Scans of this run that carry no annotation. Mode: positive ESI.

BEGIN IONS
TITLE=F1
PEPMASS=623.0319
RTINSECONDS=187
289.9320 49
331.9447 85
351.9509 76
393.9648 198
413.9717 115
415.9676 117
455.9836 164
457.9800 51
475.9901 176
477.9863 311
540.0038 874
541.0054 86
558.0152 272
623.0319 999
END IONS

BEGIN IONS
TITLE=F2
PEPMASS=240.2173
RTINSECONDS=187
72.0106 999
73.0146 61
93.0401 62
97.0705 93
100.0447 89
114.0638 361
128.0815 221
135.0907 119
142.0990 267
151.0515 113
156.1171 240
170.1336 74
198.2007 78
240.2163 901
END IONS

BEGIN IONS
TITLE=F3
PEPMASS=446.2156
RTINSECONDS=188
107.0580 17
164.0470 11
334.2683 11
374.2585 666
375.2643 172
376.2660 29
394.1898 51
410.2365 999
411.2408 263
412.2344 267
413.2362 27
430.1607 17
443.2935 20
444.3005 11
END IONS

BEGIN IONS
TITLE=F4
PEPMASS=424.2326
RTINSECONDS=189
88.0447 49
120.0754 171
320.2487 154
356.2266 999
357.2301 254
358.2248 285
359.2276 41
370.2435 336
371.2471 83
372.2414 102
388.2549 74
392.2036 111
394.2038 73
424.2328 40
END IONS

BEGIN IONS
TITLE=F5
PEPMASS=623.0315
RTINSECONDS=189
289.9316 60
331.9436 103
351.9512 78
393.9644 204
413.9718 139
415.9659 110
455.9832 198
457.9793 60
475.9894 204
477.9862 367
540.0043 918
541.0071 94
558.0145 301
623.0316 999
END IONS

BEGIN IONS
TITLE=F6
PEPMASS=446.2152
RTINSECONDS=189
164.0484 29
374.2596 629
375.2618 132
376.2682 11
394.1928 38
410.1791 10
410.2368 999
411.2408 280
412.2349 315
413.2395 35
430.1685 15
END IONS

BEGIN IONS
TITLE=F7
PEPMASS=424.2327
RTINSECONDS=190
88.0442 64
102.0625 50
120.0757 160
320.2483 133
356.2268 999
357.2299 230
358.2253 275
359.2284 50
370.2430 340
371.2462 82
372.2412 86
388.2550 60
392.2046 87
394.2036 68
END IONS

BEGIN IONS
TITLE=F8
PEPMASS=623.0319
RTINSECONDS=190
289.9325 63
331.9450 105
351.9518 62
393.9641 173
413.9715 109
415.9663 119
455.9822 162
457.9803 52
475.9907 169
477.9857 319
540.0042 862
541.0068 89
558.0160 270
623.0319 999
END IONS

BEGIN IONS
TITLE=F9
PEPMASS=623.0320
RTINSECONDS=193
289.9325 55
331.9444 110
351.9517 73
393.9649 180
413.9706 107
415.9685 112
455.9819 152
457.9793 43
475.9893 170
477.9854 318
540.0044 852
541.0073 75
558.0154 253
623.0316 999
END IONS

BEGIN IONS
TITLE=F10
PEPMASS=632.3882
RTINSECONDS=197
126.0271 26
156.0797 246
157.0832 24
224.1482 90
238.1288 184
239.1317 29
260.1122 25
262.1275 17
310.1885 492
311.1917 86
395.2453 333
396.2484 75
462.2543 29
632.3883 999
END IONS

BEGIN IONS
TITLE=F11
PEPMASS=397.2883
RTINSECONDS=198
71.0517 59
85.0695 97
89.0287 167
93.0387 132
103.0248 49
121.0387 999
122.0421 67
133.0606 95
135.0537 69
147.0561 120
165.0702 306
247.1917 216
271.1400 59
291.2213 63
END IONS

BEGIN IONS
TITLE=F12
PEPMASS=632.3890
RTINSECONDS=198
83.0173 21
126.0270 34
156.0797 333
157.0828 34
224.1488 32
238.1289 209
239.1310 31
260.1125 29
310.1889 594
311.1917 103
395.2455 351
396.2488 76
462.2539 34
632.3887 999
END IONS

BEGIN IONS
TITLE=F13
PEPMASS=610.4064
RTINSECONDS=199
72.0471 23
83.0172 27
156.0797 478
157.0830 39
210.1313 33
224.1487 28
238.1288 999
239.1322 163
242.1969 142
270.1934 33
341.1979 174
342.2011 34
355.2503 94
356.2534 23
END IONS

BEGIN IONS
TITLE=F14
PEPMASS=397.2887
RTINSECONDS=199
71.0519 87
89.0287 111
93.0390 109
121.0381 999
122.0423 56
133.0607 124
135.0557 63
147.0573 97
149.0722 59
165.0697 257
209.1003 60
247.1894 108
271.1400 64
292.2251 53
END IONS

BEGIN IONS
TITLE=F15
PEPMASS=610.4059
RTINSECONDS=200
72.0469 24
83.0175 33
156.0795 522
157.0829 53
210.1315 14
238.1285 999
239.1318 149
242.1965 136
243.2001 24
270.1927 33
341.1978 145
342.2007 30
355.2507 87
356.2539 21
END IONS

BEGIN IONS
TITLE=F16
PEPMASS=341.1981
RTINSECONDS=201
83.0182 105
124.0493 32
139.0495 96
156.0793 999
157.0814 80
182.0980 24
238.1288 124
281.1132 28
282.3035 35
END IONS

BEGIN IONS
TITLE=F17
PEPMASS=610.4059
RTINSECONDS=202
72.0475 21
83.0173 28
156.0797 519
157.0829 48
210.1316 20
238.1286 999
239.1322 158
242.1968 146
243.2002 25
270.1932 32
341.1980 162
342.2010 30
355.2505 92
356.2532 22
END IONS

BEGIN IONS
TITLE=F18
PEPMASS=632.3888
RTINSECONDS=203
83.0173 21
126.0269 36
156.0797 363
157.0828 34
211.1132 15
238.1289 227
239.1320 33
260.1122 32
310.1887 639
311.1918 110
395.2451 380
396.2491 84
462.2538 35
632.3883 999
END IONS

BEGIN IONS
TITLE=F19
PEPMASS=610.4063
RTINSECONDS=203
72.0472 26
83.0176 24
156.0796 505
157.0829 48
210.1315 15
238.1285 999
239.1321 165
242.1964 146
243.1998 23
270.1935 33
341.1984 155
342.2008 32
355.2505 91
356.2543 18
END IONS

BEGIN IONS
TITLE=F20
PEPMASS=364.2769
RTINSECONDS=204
97.0709 45
107.0569 102
109.0728 39
121.0746 37
135.0561 136
138.1033 272
148.0885 76
163.1263 79
166.1013 881
167.1043 87
184.1136 999
185.1162 109
315.2204 39
364.2770 125
END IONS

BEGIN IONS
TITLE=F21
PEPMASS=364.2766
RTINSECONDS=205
81.0378 36
97.0712 49
107.0575 104
109.0731 42
125.0693 40
135.0558 120
138.1032 268
148.0888 83
163.1268 56
166.1014 880
167.1048 98
184.1137 999
185.1167 87
364.2769 98
END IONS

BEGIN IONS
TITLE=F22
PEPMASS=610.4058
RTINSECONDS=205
83.0171 27
156.0798 497
157.0837 53
210.1316 82
224.1482 21
238.1284 999
239.1315 136
242.1970 118
243.1999 24
270.1929 27
341.1975 126
342.2009 21
355.2500 72
356.2535 20
END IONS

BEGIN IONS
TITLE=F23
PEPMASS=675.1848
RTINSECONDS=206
86.0653 117
166.0112 91
184.0239 233
195.0402 999
196.0425 103
198.0401 702
215.0681 628
217.0831 117
223.0371 687
386.2600 741
387.2638 154
419.1146 105
437.1253 161
675.1860 85
END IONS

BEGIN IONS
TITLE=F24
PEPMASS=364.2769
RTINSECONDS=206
83.0540 40
97.0714 42
107.0574 94
109.0734 38
125.0705 38
135.0560 110
138.1035 295
148.0889 78
163.1263 59
166.1015 887
167.1047 88
184.1138 999
185.1168 78
364.2767 96
END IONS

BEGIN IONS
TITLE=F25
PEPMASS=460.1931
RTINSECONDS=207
120.0750 341
337.1548 143
354.2115 601
356.2107 164
368.2273 170
390.1910 999
391.1910 244
392.1864 676
393.1906 152
404.2047 393
406.2036 280
422.2159 109
426.1703 172
428.1670 180
END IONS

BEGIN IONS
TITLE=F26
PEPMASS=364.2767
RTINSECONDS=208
83.0540 47
97.0718 48
107.0572 91
125.0701 48
135.0555 128
138.1038 323
148.0898 79
163.1261 83
166.1013 926
167.1048 69
184.1137 999
185.1170 93
315.2203 40
364.2762 107
END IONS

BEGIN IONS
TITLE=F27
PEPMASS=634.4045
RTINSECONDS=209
210.1328 60
239.0732 58
262.1278 241
310.1891 52
362.1855 228
363.1916 50
366.1820 65
394.2145 163
395.2396 43
489.2913 105
521.3161 102
602.3770 82
632.3898 111
634.4034 999
END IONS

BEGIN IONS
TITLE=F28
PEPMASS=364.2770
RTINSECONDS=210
81.0374 48
97.0715 48
107.0571 96
109.0736 45
123.0908 37
135.0558 107
138.1034 301
148.0892 81
163.1269 66
166.1014 931
167.1050 79
184.1135 999
185.1165 97
364.2755 117
END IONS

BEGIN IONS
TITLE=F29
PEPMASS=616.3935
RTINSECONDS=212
210.1310 47
211.1359 34
224.1483 42
246.1330 20
262.1271 266
263.1317 36
376.2021 583
377.2059 118
503.3060 180
504.3101 55
540.0020 51
558.0159 18
614.3828 24
616.3934 999
END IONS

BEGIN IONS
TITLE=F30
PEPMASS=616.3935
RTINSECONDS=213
210.1316 29
211.1348 20
224.1478 54
246.1317 27
262.1282 320
263.1318 48
376.2028 725
377.2063 165
378.2073 24
503.3068 185
504.3101 59
540.0052 36
614.3779 25
616.3928 999
END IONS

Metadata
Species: Moorena bouillonii
Mass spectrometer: impact HD
Study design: Crude extracts of field-collected -cultured Moorena bouillonii and related Lyngbya cyanobacteria from many tropical sites were profiled by LC-MS/MS for molecular networking. Samples include QC and analysis blanks; sites include shrimp-associated and non-associated collections.
Shrimp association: shrimp
Material: cyanobacterial biomass
Setting: Lakshadweep Islands
Latitude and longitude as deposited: 10.57 N, 72.63 E
Extract: dichloromethane-methanol (2:1)
Project: Moorena bouillonii extracts
Repository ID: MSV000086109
